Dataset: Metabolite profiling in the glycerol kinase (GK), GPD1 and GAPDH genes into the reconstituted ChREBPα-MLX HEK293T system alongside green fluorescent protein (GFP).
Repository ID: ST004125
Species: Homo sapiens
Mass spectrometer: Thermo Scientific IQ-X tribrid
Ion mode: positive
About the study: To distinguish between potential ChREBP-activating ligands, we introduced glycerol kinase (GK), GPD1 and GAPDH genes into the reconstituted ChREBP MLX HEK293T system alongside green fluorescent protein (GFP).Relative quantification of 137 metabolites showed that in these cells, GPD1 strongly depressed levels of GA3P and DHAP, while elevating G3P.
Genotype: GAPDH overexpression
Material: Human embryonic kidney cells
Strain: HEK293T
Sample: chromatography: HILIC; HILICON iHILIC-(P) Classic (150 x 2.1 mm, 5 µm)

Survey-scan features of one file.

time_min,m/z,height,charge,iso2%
5.08,262.165,2.8e6,1,-
5.10,118.086,2.1e8,1,1
5.10,235.166,3.2e7,1,1
5.10,119.090,1.3e7,1,-
5.16,321.202,4.6e6,1,-
5.18,204.123,2.4e8,1,1
5.18,145.050,1.3e6,1,-
5.18,85.029,1.2e6,-,-
5.18,205.121,9.4e5,-,-
5.18,87.100,7.1e5,-,-
5.18,407.239,7.0e5,-,-
5.21,186.113,1.1e6,1,-
5.23,132.104,2.2e6,-,-
5.26,86.096,4.6e7,1,-
5.26,132.107,1.2e6,-,-
5.28,132.102,1.9e8,1,-
5.28,87.100,3.9e6,1,-
5.28,239.106,1.1e6,-,-
5.28,152.057,1.1e6,1,-
5.28,133.099,7.3e5,-,-
5.31,86.097,6.4e7,1,-
5.33,150.058,5.0e7,-,-
5.36,104.053,8.2e6,-,-
5.36,133.032,7.7e6,-,-
5.39,212.095,1.5e7,1,4
5.39,189.087,7.3e6,1,-
5.39,172.061,1.5e6,1,-
5.39,187.108,1.1e6,1,-
5.39,102.055,9.7e5,1,15
5.39,217.119,8.3e5,1,-
5.41,151.062,4.3e6,1,6
5.41,152.054,3.7e6,1,-
5.41,150.064,8.7e5,-,-
5.44,133.032,1.5e7,1,4
5.44,118.086,9.0e6,-,-
5.44,104.053,8.2e6,1,5
5.44,148.043,1.3e6,1,17
5.44,204.087,8.3e5,1,-
5.46,228.100,2.1e7,1,1
5.46,213.124,1.9e6,1,-
5.46,171.113,1.5e6,1,-
5.46,220.118,1.3e6,1,-
5.46,218.139,8.1e5,1,-
5.46,306.077,7.0e5,1,-
5.51,248.150,7.8e6,1,1
5.51,243.038,8.1e5,1,7
5.54,186.113,2.3e6,1,-
5.54,205.083,2.0e6,1,1
5.56,130.050,2.4e6,1,-
5.56,138.055,1.4e6,1,-
5.59,205.097,2.8e7,1,1
5.59,188.071,1.6e7,1,-
5.59,159.092,2.7e6,1,-
5.59,112.051,2.7e6,1,-
5.59,244.093,2.1e6,1,-
5.61,243.053,1.9e6,1,7
5.64,280.140,2.0e6,1,2
5.66,160.108,2.4e6,1,2
5.69,104.071,5.9e6,1,-
5.69,157.061,4.8e6,1,1
5.69,170.118,9.7e5,1,-
5.72,178.087,4.1e6,1,-
5.72,232.118,7.8e5,1,-
5.74,150.059,2.0e6,-,-
5.74,258.109,1.2e6,1,-
5.82,194.049,1.1e7,1,4
5.82,155.011,1.4e6,1,-
5.82,146.027,1.1e6,1,4
5.82,176.038,1.0e6,-,-
5.85,148.097,1.9e6,1,-
5.85,99.044,9.6e5,1,-
5.85,117.055,9.0e5,-,-
5.87,135.065,1.2e6,1,-
5.87,153.076,9.7e5,1,-
5.90,72.081,5.9e6,-,-
5.90,166.073,5.3e6,1,-
5.90,218.114,7.2e5,1,-
5.92,175.072,9.0e5,1,-
5.95,130.086,3.3e6,1,-
5.95,118.088,9.8e5,1,12
5.97,118.086,8.0e7,1,-
5.97,72.081,2.1e7,1,-
5.97,119.090,4.9e6,1,-
6.00,70.065,1.5e6,-,-
6.00,240.109,1.1e6,-,-
6.03,127.050,1.6e6,-,-
6.08,116.065,4.0e6,-,-
6.08,713.068,1.5e6,-,-
6.08,327.159,1.3e6,-,-
6.08,711.071,1.2e6,-,-
6.08,160.097,1.0e6,-,-
6.08,278.065,8.3e5,-,-
6.08,278.124,7.0e5,-,-
6.13,368.167,1.6e6,1,-
6.13,194.048,1.6e6,-,-
6.13,117.077,9.2e5,-,-
6.13,231.134,8.7e5,-,-
6.17,116.071,1.1e9,1,-
6.17,117.074,6.9e7,1,1
6.17,70.065,6.2e7,1,-
6.17,114.066,1.9e6,-,-
6.17,250.051,7.7e5,-,-
6.17,115.742,7.6e5,-,-
6.17,128.071,7.2e5,-,-
6.20,228.100,1.3e7,1,-
6.20,212.095,6.0e6,-,-
6.20,277.085,5.3e6,-,-
6.20,132.102,3.9e6,1,-
6.20,204.123,3.3e6,-,-
6.20,173.092,2.6e6,1,-
6.20,157.097,2.5e6,-,-
6.20,715.065,1.9e6,-,-
6.20,144.982,1.3e6,-,-
6.20,146.980,8.3e5,-,-
6.20,327.159,8.0e5,-,-
6.24,170.093,1.0e7,1,2
6.24,156.102,2.3e6,1,-
6.24,717.062,1.1e6,-,-
6.24,709.074,8.5e5,1,-
6.27,224.059,1.1e6,-,-
6.27,219.027,7.2e5,-,-
6.29,180.087,2.8e6,1,-
6.29,85.028,1.4e6,1,-
6.29,145.050,1.2e6,-,-
6.29,127.039,1.1e6,1,-
6.29,148.097,9.4e5,-,-
6.29,198.098,9.3e5,-,-
6.29,218.103,7.5e5,1,-
6.32,192.087,9.1e5,1,-
6.40,713.068,2.2e6,1,-
6.40,711.071,1.8e6,1,-
6.40,350.102,1.6e6,-,-
6.40,159.077,1.0e6,-,-
6.40,344.135,9.0e5,1,-
6.40,279.047,8.0e5,1,8
6.42,362.103,1.0e6,1,-
6.44,170.093,2.0e7,1,-
6.44,165.055,1.6e7,1,-
6.44,136.076,9.8e6,1,-
6.44,247.058,8.1e6,1,-
6.44,132.066,4.0e6,-,-
6.44,198.089,1.8e6,-,-
6.44,428.133,1.6e6,-,-
6.44,114.055,1.3e6,-,-
6.44,123.044,1.3e6,-,-
6.44,304.097,1.0e6,-,-
6.44,285.014,9.1e5,-,-
6.44,147.044,8.7e5,-,-
6.47,182.081,9.0e7,1,-
6.47,229.155,6.9e5,1,-
6.49,189.124,3.3e6,1,-
6.52,117.074,3.2e6,-,-
6.54,162.113,3.9e8,1,1
6.54,163.110,1.4e6,-,-
6.54,213.098,1.2e6,-,-
6.54,103.039,1.2e6,-,-
6.54,133.061,1.1e6,-,-
6.54,146.081,8.0e5,-,-
6.59,178.071,4.6e6,-,-
6.59,147.022,4.3e6,1,-
6.59,166.053,3.4e6,-,-
6.59,263.070,3.4e6,-,-
6.59,252.108,2.8e6,-,-
6.59,90.091,7.4e5,-,-
6.62,282.119,8.5e6,1,2
6.62,274.092,1.9e6,1,-
6.62,262.129,1.5e6,1,-
6.64,310.114,3.9e6,1,-
6.64,292.103,1.6e6,1,-
6.64,348.070,1.3e6,1,6
6.69,146.118,1.3e8,1,-
6.69,160.133,4.7e7,1,-
6.69,144.102,8.6e6,1,8
6.69,322.107,1.0e6,1,-
6.69,304.097,9.1e5,1,-
6.72,104.071,5.5e6,1,-
6.72,129.066,4.1e6,1,-
6.72,293.064,1.2e6,1,8
6.72,371.114,8.5e5,1,-
6.77,118.086,2.6e7,1,-
6.77,175.108,7.7e6,1,1
6.77,100.076,2.3e6,1,-
6.77,87.044,1.5e6,1,-
6.77,148.097,1.3e6,1,-
6.80,132.066,7.8e5,1,-
6.82,176.092,5.4e6,1,-
6.82,284.080,3.0e6,1,3
6.82,229.119,1.5e6,1,-
6.82,156.102,1.4e6,1,1
6.82,295.096,1.2e6,1,-
6.82,171.113,1.1e6,1,-
6.85,228.100,1.4e7,1,1
6.85,117.066,2.0e6,1,-
6.85,118.123,1.8e6,1,-
6.85,189.087,1.6e6,1,-
6.88,90.055,1.9e6,-,-
6.90,251.037,1.5e7,1,8
6.90,102.055,2.9e6,-,-
6.90,74.060,1.6e6,-,-
6.90,376.052,1.4e6,1,13
6.90,143.049,8.4e5,-,-
6.93,126.022,5.6e7,1,5
6.93,501.067,3.3e6,1,17
6.93,204.098,2.5e6,1,1
6.93,626.082,2.1e6,1,22
6.93,127.025,1.2e6,-,-
6.93,108.011,1.0e6,-,-
6.93,751.096,7.2e5,1,27
6.95,245.081,1.9e6,1,4
6.95,495.110,1.7e6,1,11
6.95,620.125,8.1e5,1,22
6.97,116.071,4.0e7,1,-
6.97,162.113,4.0e7,1,-
6.97,146.118,1.3e7,1,-
6.97,160.133,2.9e6,-,-
6.97,70.065,2.2e6,-,-
6.97,182.081,1.9e6,1,-
6.97,204.123,1.6e6,-,-
6.97,148.004,8.4e5,-,-
6.97,144.102,6.9e5,-,-
7.00,120.066,9.0e7,1,1
7.00,102.055,2.2e7,1,-
7.00,74.060,1.4e7,1,-
7.00,84.044,6.9e5,-,-
7.02,212.095,5.6e6,-,-
7.05,385.130,2.5e6,1,4
7.05,252.108,2.0e6,1,-
7.07,188.103,1.4e6,1,-
7.10,74.060,3.6e6,-,-
7.10,250.051,9.8e5,1,9
7.13,343.235,2.9e6,1,2
7.13,318.130,2.3e6,1,2
7.13,172.121,1.0e6,2,-
7.13,308.092,8.8e5,1,-
7.18,347.086,1.9e6,1,5
7.18,272.080,1.3e6,1,4
7.18,331.112,8.5e5,1,-
7.20,309.130,1.4e7,1,2
7.20,86.060,1.5e6,-,-
7.20,147.077,9.4e5,1,-
7.20,208.014,8.5e5,-,-
7.23,132.066,3.0e7,1,1
7.23,170.058,2.8e7,1,1
7.23,339.109,3.0e6,1,-
7.23,90.055,2.0e6,-,-
7.23,238.092,1.7e6,-,-
7.23,72.081,1.1e6,-,-
7.23,248.035,7.8e5,-,-
7.28,325.128,2.0e6,-,-
7.28,258.091,1.9e6,1,-
7.28,138.066,1.7e6,-,-
7.28,251.124,1.1e6,-,-
7.30,156.077,1.0e8,1,-
7.30,288.075,1.2e7,1,5
7.30,110.071,4.7e6,1,-
7.30,132.070,1.2e6,-,-
7.30,171.149,1.2e6,-,-
7.30,247.140,1.1e6,-,-
7.30,157.074,1.0e6,-,-
7.30,111.055,7.4e5,-,-
7.30,270.065,7.2e5,-,-
7.33,90.055,6.8e7,1,1
7.33,666.133,2.9e6,1,6
7.33,118.086,1.7e6,-,-
7.33,301.128,1.3e6,-,-
7.40,132.077,3.8e8,1,-
7.40,263.146,2.1e7,1,1
7.40,133.080,1.9e7,1,-
7.40,133.074,4.5e6,1,-
7.40,525.286,1.3e6,-,-
7.40,170.033,7.0e5,-,-
7.42,389.180,8.5e6,1,2
7.45,132.079,4.8e6,-,-
7.45,104.107,1.9e6,1,-
7.45,348.071,1.5e6,1,-
7.45,132.085,1.2e6,-,-
7.47,258.110,1.3e8,1,1
7.47,110.027,1.4e7,1,5
7.47,515.213,3.6e6,1,-
7.47,92.016,1.3e6,-,-
7.50,284.107,7.3e5,-,-
7.52,83.060,2.9e6,-,-
7.52,102.055,1.7e6,-,-
7.52,362.084,1.1e6,1,-
7.52,296.066,1.0e6,-,-
7.55,129.066,5.4e7,1,-
7.55,308.091,5.1e6,1,-
7.62,147.077,5.8e8,1,1
7.62,130.050,2.6e8,1,1
7.62,101.071,1.0e7,1,-
7.62,133.061,6.0e6,-,-
7.62,321.123,1.2e6,-,-
7.62,185.032,1.2e6,-,-
7.64,148.061,1.8e8,1,1
7.64,84.044,2.7e7,1,-
7.64,102.055,9.8e6,-,-
7.64,114.066,3.2e6,-,-
7.64,236.150,1.3e6,-,-
7.64,131.047,1.3e6,-,-
7.64,263.088,9.8e5,-,-
7.64,170.058,8.5e5,-,-
7.67,194.048,4.2e6,-,-
7.67,177.022,1.0e6,-,-
7.67,304.114,1.0e6,-,-
7.67,171.113,8.8e5,-,-
7.67,132.102,8.2e5,-,-
7.69,664.117,4.3e7,1,6
7.69,73.790,9.0e5,-,-
7.72,146.093,4.2e6,1,-
7.74,123.055,6.3e6,1,-
7.84,90.055,2.3e7,1,1
7.84,86.060,9.9e6,1,-
7.84,134.045,4.2e6,1,-
7.84,117.066,2.2e6,1,-
7.84,114.066,2.1e6,-,-
7.84,76.039,9.8e5,-,-
7.87,104.071,6.3e7,1,1
7.87,87.044,1.9e7,1,-
7.87,162.076,4.1e6,1,-
7.87,106.050,2.3e6,1,-
7.87,274.069,1.2e6,1,-
7.89,87.044,1.8e7,1,-
7.89,228.100,1.3e7,1,1
7.89,86.060,1.1e7,1,-
7.89,212.095,6.5e6,1,5
7.89,245.113,4.6e6,1,-
7.89,76.039,3.5e6,-,-
7.89,106.050,2.5e6,1,-
7.89,323.145,1.7e6,1,-
7.89,285.120,1.1e6,1,-
7.92,156.042,4.2e6,1,-
7.94,339.109,2.9e6,1,-
7.94,118.086,2.3e6,1,-
7.99,86.096,8.1e5,-,-
8.02,550.206,4.6e6,1,4
8.02,206.055,8.0e5,-,-
8.04,184.073,2.6e8,1,1
8.04,367.140,4.5e7,1,2
8.04,216.063,1.2e7,1,1
8.04,198.053,1.6e6,1,-
8.04,222.029,1.6e6,1,9
8.04,399.130,1.5e6,1,-
8.04,185.071,6.9e5,-,-
8.07,262.051,3.7e6,-,-
8.07,184.066,1.9e6,-,-
8.07,184.061,7.6e5,-,-
8.12,173.021,3.2e6,1,-
8.12,98.984,8.7e5,-,-
8.14,361.183,1.9e6,1,2
8.14,227.114,8.6e5,1,-
8.19,176.103,4.3e6,1,-
8.19,159.077,2.1e6,1,-
8.25,260.053,7.3e5,-,-
8.32,204.087,1.3e7,1,1
8.32,608.090,1.3e7,1,5
8.32,186.076,5.3e6,1,-
8.32,138.055,2.8e6,1,-
8.32,168.066,1.5e6,1,-
8.32,405.010,1.1e6,1,-
8.32,144.066,8.5e5,1,-
8.34,819.126,2.8e6,1,7
8.34,616.046,7.0e5,1,-
8.39,212.043,9.5e7,1,1
8.39,423.080,1.3e7,1,2
8.39,634.116,2.4e6,1,4
8.39,395.110,1.1e6,1,3
8.39,194.033,1.1e6,-,-
8.39,213.041,1.0e6,-,-
8.42,114.066,8.1e6,1,-
8.50,324.060,1.8e6,1,-
8.50,615.155,9.6e5,1,6
8.50,499.117,7.3e5,1,8
8.55,469.107,8.6e5,1,7
8.60,428.038,1.1e7,1,3
8.60,335.075,1.3e6,1,2
8.65,248.077,4.8e6,1,2
8.65,136.062,8.6e5,1,-
8.67,132.077,2.5e7,1,1
8.67,116.071,1.2e7,1,-
8.67,147.077,6.3e6,1,-
8.67,258.110,6.1e6,1,1
8.67,118.086,3.3e6,1,2
8.67,130.050,2.8e6,1,-
8.67,148.061,1.9e6,1,7
8.67,90.055,1.5e6,-,-
8.67,205.082,1.1e6,1,-
8.67,129.066,9.3e5,1,-
8.67,263.124,7.1e5,1,-
8.70,162.113,2.7e6,1,-
8.70,204.123,1.5e6,1,-
8.72,98.071,1.0e6,-,-
8.83,298.097,8.2e5,1,4
8.88,191.066,8.2e5,1,-
8.91,399.145,7.9e6,1,4
8.93,223.075,4.8e7,1,5
8.93,134.027,2.0e6,1,3
8.93,261.031,1.1e6,1,10
8.93,160.043,8.3e5,1,5
8.93,156.077,7.9e5,1,-
9.01,132.077,1.0e7,1,-
